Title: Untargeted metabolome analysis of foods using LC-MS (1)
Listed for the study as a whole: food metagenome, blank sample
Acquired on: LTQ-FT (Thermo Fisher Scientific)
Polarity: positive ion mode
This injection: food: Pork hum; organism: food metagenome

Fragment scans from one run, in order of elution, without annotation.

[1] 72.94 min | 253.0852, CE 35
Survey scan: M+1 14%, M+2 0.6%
129.9879 <195>, 150.9818 <999>, 152.0250 <967>, 153.0088 <393>, 153.9983 <93>, 167.9706 <131>, 180.1070 <61>, 184.1642 <63>, 192.2392 <48>, 198.1552 <168>, 226.1042 <153>, 237.0187 <206>, 239.1022 <368>, 240.1037 <277>

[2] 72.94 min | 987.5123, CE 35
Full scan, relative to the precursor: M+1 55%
394.9403 <142>, 539.3630 <905>, 581.1492 <576>, 582.2477 <368>, 583.3939 <935>, 702.5505 <276>, 711.2549 <177>, 715.1410 <679>, 812.5183 <999>, 873.4586 <127>, 927.5190 <336>, 953.5389 <218>, 971.1108 <277>, 972.1051 <627>

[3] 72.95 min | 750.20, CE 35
361.7971 <566>, 388.2298 <207>, 399.2966 <120>, 405.4601 <764>, 499.7470 <221>, 541.4266 <267>, 606.7468 <219>, 654.1708 <776>, 692.8968 <999>, 700.4730 <792>, 703.3996 <426>, 732.3320 <270>

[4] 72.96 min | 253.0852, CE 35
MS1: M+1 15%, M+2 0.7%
95.0458 <65>, 147.9485 <48>, 150.9672 <666>, 151.9380 <999>, 153.0027 <251>, 157.9606 <40>, 186.0086 <52>, 198.0619 <164>, 199.1590 <103>, 227.0304 <54>, 237.1315 <121>, 239.2503 <382>, 240.2476 <136>, 246.1506 <52>

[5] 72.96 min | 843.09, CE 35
462.0514 <144>, 588.9376 <569>, 590.5362 <276>, 591.2432 <108>, 727.0034 <194>, 737.1655 <296>, 746.5269 <159>, 757.0143 <286>, 778.7542 <120>, 780.7296 <295>, 798.5009 <190>, 807.0375 <200>, 824.3282 <999>, 826.4550 <164>

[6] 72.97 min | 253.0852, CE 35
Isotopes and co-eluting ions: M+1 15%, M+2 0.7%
90.8693 <46>, 128.9998 <208>, 151.0301 <999>, 182.0856 <31>, 184.1848 <69>, 189.9770 <54>, 197.1608 <180>, 210.1560 <80>, 225.0188 <40>, 238.1698 <195>, 238.9846 <84>, 251.1414 <98>

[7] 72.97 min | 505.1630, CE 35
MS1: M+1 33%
253.0079 <593>, 254.2590 <999>, 255.2582 <818>, 269.1761 <84>, 375.3156 <310>, 385.3739 <141>, 405.1401 <99>, 415.3036 <110>, 421.1165 <117>, 426.1318 <75>, 457.3159 <329>, 463.2226 <124>, 488.7785 <166>, 489.4611 <133>

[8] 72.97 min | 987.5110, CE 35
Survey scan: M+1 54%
583.8521 <825>, 584.5215 <269>, 645.5515 <480>, 657.1917 <93>, 664.3650 <289>, 716.5607 <225>, 737.0831 <147>, 820.1460 <178>, 945.2538 <999>

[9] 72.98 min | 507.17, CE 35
253.1608 <306>, 254.2508 <999>, 308.1860 <166>, 376.9038 <134>, 445.2810 <144>, 462.2871 <125>, 463.6558 <225>, 471.5712 <257>, 473.5348 <168>, 484.9982 <163>, 488.3016 <264>, 489.3741 <291>, 490.1847 <249>, 498.4543 <276>

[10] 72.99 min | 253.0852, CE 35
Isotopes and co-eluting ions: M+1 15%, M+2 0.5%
95.0493 <40>, 130.0208 <57>, 150.9990 <700>, 151.9660 <999>, 152.9209 <231>, 155.0483 <41>, 175.1822 <50>, 186.0100 <52>, 198.1316 <100>, 212.0563 <98>, 226.0916 <191>, 227.2853 <45>, 239.1088 <289>, 240.2063 <155>

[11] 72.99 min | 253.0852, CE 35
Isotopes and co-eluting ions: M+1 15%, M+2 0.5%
128.9803 <54>, 150.8919 <999>, 151.8923 <59>, 165.1083 <32>, 167.1566 <31>, 197.0335 <108>, 224.9982 <112>, 226.1099 <49>, 238.1484 <189>

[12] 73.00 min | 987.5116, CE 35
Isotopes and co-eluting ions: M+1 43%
424.6964 <222>, 580.9572 <717>, 581.5795 <311>, 582.6313 <999>, 591.7779 <340>, 609.0143 <493>, 667.4865 <327>, 684.1229 <487>, 717.9916 <221>, 825.0564 <249>, 891.5560 <335>, 956.7889 <222>, 972.3331 <314>, 980.8235 <879>

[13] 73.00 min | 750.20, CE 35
367.2520 <585>, 418.9367 <279>, 498.2851 <349>, 545.4682 <114>, 606.0378 <242>, 659.2122 <390>, 661.6318 <246>, 731.0975 <424>, 731.8801 <999>

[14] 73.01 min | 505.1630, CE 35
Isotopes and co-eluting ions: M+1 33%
211.1310 <69>, 251.0608 <82>, 253.0593 <999>, 254.1062 <926>, 255.1803 <637>, 280.1737 <40>, 368.3702 <129>, 369.3226 <56>, 419.7019 <63>, 441.2743 <56>, 448.3814 <66>, 461.1721 <89>, 466.0836 <91>, 489.6679 <121>

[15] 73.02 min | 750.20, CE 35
309.2757 <460>, 369.3423 <406>, 386.1031 <521>, 391.9397 <468>, 497.1708 <994>, 497.9315 <378>, 528.6450 <574>, 591.4199 <392>, 623.8304 <531>, 647.8109 <640>, 651.0306 <784>, 706.1113 <662>, 731.9721 <999>, 732.7917 <701>

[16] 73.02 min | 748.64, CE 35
373.2145 <248>, 496.3279 <999>, 497.1868 <206>, 502.5809 <283>, 513.8667 <376>, 550.9721 <149>, 588.6713 <145>, 618.4301 <392>, 635.2757 <408>, 684.2555 <372>, 702.1863 <673>, 711.9622 <769>, 713.1168 <259>, 730.5449 <850>

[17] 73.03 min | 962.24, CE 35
328.1466 <319>, 361.2827 <599>, 452.1710 <117>, 457.1048 <999>, 487.2040 <737>, 877.0562 <363>, 889.5667 <157>, 926.4931 <203>, 943.1594 <586>

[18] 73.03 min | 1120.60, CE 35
463.1956 <247>, 740.3068 <351>, 887.8326 <263>, 958.6693 <115>, 982.3748 <107>, 990.0983 <288>, 1102.6704 <999>, 1103.4689 <224>

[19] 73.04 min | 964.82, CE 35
354.4218 <189>, 390.7794 <217>, 507.4622 <560>, 581.4707 <240>, 607.2298 <273>, 694.7469 <446>, 744.1413 <681>, 819.6907 <534>, 867.1134 <206>, 882.2651 <309>, 884.3552 <493>, 890.9411 <221>, 931.6448 <589>, 947.5131 <999>

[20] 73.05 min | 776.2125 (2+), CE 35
387.2167 <225>, 434.2684 <188>, 521.2808 <432>, 523.5555 <999>, 560.1491 <304>, 687.9471 <191>, 705.0599 <427>, 715.3966 <197>, 732.2841 <421>, 757.2082 <599>, 758.0914 <493>, 759.2266 <239>, 762.9356 <274>, 768.1390 <334>

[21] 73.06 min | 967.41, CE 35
331.3124 <139>, 777.3345 <225>, 778.3814 <53>, 781.8792 <183>, 807.3610 <220>, 879.1208 <275>, 891.9424 <318>, 907.3356 <367>, 923.3234 <999>

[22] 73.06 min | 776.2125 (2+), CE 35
452.1108 <234>, 523.9836 <927>, 546.2449 <250>, 639.4499 <298>, 640.2003 <144>, 645.2419 <269>, 679.2643 <171>, 706.3860 <163>, 740.0642 <366>, 741.3763 <223>, 747.6367 <344>, 758.5132 <999>, 815.8019 <593>, 981.6460 <276>

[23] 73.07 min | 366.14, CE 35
114.1215 <322>, 205.1487 <555>, 206.2423 <146>, 220.2129 <116>, 235.0999 <143>, 253.0403 <691>, 257.2400 <167>, 278.8498 <140>, 293.1523 <120>, 325.1469 <171>, 337.2201 <214>, 347.1916 <719>, 348.2659 <999>, 352.3094 <138>

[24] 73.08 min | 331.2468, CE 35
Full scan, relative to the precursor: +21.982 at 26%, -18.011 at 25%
182.9355 <36>, 203.0264 <60>, 277.1362 <55>, 295.2354 <999>, 313.1746 <979>

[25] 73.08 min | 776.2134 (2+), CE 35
366.0491 <182>, 394.4955 <187>, 395.5637 <366>, 418.3616 <296>, 427.2556 <88>, 516.9600 <438>, 523.8633 <839>, 536.1996 <151>, 564.5383 <846>, 574.6453 <385>, 585.3920 <747>, 747.4958 <716>, 792.1649 <284>, 940.0737 <999>

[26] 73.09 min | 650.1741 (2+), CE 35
398.1019 <59>, 524.1831 <999>, 604.1281 <33>

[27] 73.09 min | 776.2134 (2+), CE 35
270.2859 <372>, 463.5291 <295>, 507.0755 <898>, 508.0916 <646>, 524.9251 <999>, 580.0234 <165>, 641.2213 <175>, 687.3621 <343>, 713.8388 <184>, 715.9163 <561>, 740.3647 <711>, 758.6838 <654>, 759.4389 <533>, 1203.6279 <212>

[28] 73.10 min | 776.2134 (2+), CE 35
390.0380 <412>, 445.2714 <209>, 506.9047 <999>, 524.1653 <992>, 524.8685 <340>, 563.4705 <352>, 612.9344 <569>, 732.4389 <312>, 758.5499 <361>, 759.7238 <219>, 794.8503 <370>, 953.0630 <318>, 1194.0679 <227>, 1299.3634 <239>

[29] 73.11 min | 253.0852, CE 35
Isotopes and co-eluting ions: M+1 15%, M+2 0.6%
129.0692 <109>, 150.9766 <999>, 197.1610 <117>, 225.1521 <219>, 238.1580 <223>

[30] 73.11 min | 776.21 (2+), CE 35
329.4708 <700>, 330.8159 <417>, 346.2980 <500>, 369.3960 <176>, 481.7145 <293>, 523.7095 <206>, 545.2841 <537>, 602.0880 <368>, 686.4470 <797>, 735.5654 <518>, 739.2452 <999>, 757.7917 <315>, 1098.4480 <327>, 1500.7729 <117>
